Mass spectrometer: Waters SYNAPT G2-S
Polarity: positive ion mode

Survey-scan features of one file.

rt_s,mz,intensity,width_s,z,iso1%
95,281.089,1.1e5,9,1,11
95,319.044,4.3e4,8,1,12
95,243.133,2.3e4,23,1,13
99,122.096,2.6e4,9,1,10
99,768.244,1.0e4,6,1,47
103,303.073,1.1e6,10,1,13
103,287.099,3.1e5,10,1,12
103,341.028,2.9e5,14,1,11
103,265.117,2.3e5,26,1,13
103,130.050,1.3e5,14,1,6
103,325.055,8.6e4,12,1,13
103,643.093,4.2e4,6,1,27
103,248.091,3.5e4,10,1,15
103,627.119,3.5e4,7,1,27
103,247.107,2.2e4,11,1,13
103,136.076,2.1e4,10,1,9
103,129.066,1.8e4,28,-,-
103,309.080,1.0e4,14,1,17
106,344.242,1.2e4,17,1,20
107,731.131,1.9e5,35,-,-
107,733.134,2.8e4,35,1,27
109,246.169,6.2e4,15,1,12
109,194.103,3.0e4,10,1,13
109,326.144,2.1e4,10,1,19
112,282.119,4.4e5,8,1,11
112,150.077,1.8e5,8,1,7
112,379.077,1.5e4,8,1,20
113,390.056,1.7e4,10,1,21
114,320.987,1.7e4,11,1,10
114,267.058,1.5e4,13,1,14
116,304.210,8.1e4,23,1,16
116,191.045,1.0e4,12,-,-
118,116.107,1.9e4,9,1,7
118,337.174,1.2e4,41,1,21
120,120.081,1.5e4,7,-,-
121,546.112,7.7e4,6,1,25
121,209.055,2.5e4,13,1,14
121,196.073,1.2e4,19,-,-
122,284.063,5.1e4,11,1,12
122,154.050,1.3e4,6,-,-
122,244.078,1.1e4,12,-,-
124,244.154,1.5e4,8,1,14
124,110.060,1.4e4,18,1,9
124,246.107,1.3e4,16,-,-
125,182.058,4.7e4,9,1,7
125,166.084,1.5e4,9,-,-
126,188.070,1.0e5,5,1,11
126,283.162,3.1e4,7,1,14
126,158.117,2.4e4,13,1,12
127,156.042,1.0e5,5,1,5
127,257.147,7.8e4,5,1,10
127,146.060,5.0e4,4,1,10
127,140.068,3.7e4,5,-,-
127,192.065,3.2e4,4,-,-
127,407.118,2.0e4,6,-,-
127,118.065,1.0e4,6,-,-
127,174.055,1.0e4,4,-,-
128,329.174,9.9e3,4,-,-
129,581.233,5.6e4,3,1,28
129,343.041,2.8e4,3,-,-
129,407.036,2.7e4,3,-,-
129,327.068,2.1e4,3,-,-
129,325.115,1.5e4,3,-,-
129,319.068,1.4e4,3,-,-
129,287.159,1.4e4,4,-,-
129,347.221,1.3e4,5,-,-
130,193.049,1.7e5,4,1,9
130,171.076,8.8e4,4,-,-
130,203.081,8.3e4,4,1,11
130,212.103,7.8e4,3,-,-
130,369.080,4.8e4,4,-,-
130,127.039,4.0e4,3,-,-
130,221.092,3.7e4,4,-,-
130,286.091,3.7e4,3,-,-
130,141.066,2.4e4,3,1,10
130,175.086,2.4e4,4,-,-
130,313.215,2.3e4,4,1,23
130,303.070,2.1e4,3,-,-
130,300.107,2.0e4,4,-,-
130,209.117,1.7e4,3,-,-
130,565.259,1.6e4,6,-,-
130,295.205,1.6e4,4,-,-
130,158.060,1.6e4,4,-,-
130,281.112,1.6e4,4,1,21
130,129.055,1.5e4,4,-,-
130,130.065,1.4e4,4,-,-
130,330.117,1.4e4,3,-,-
130,157.076,1.4e4,4,-,-
130,382.113,1.4e4,4,-,-
130,480.184,1.3e4,4,-,-
130,254.138,1.2e4,3,-,-
130,344.133,1.1e4,3,-,-
130,152.071,1.1e4,4,-,-
130,341.025,1.0e4,3,-,-
130,325.052,1.0e4,3,-,-
130,342.117,9.9e3,4,-,-
131,232.154,3.0e5,5,1,11
131,160.087,7.9e4,4,-,-
131,340.174,5.1e4,6,1,20
131,262.037,3.2e4,4,-,-
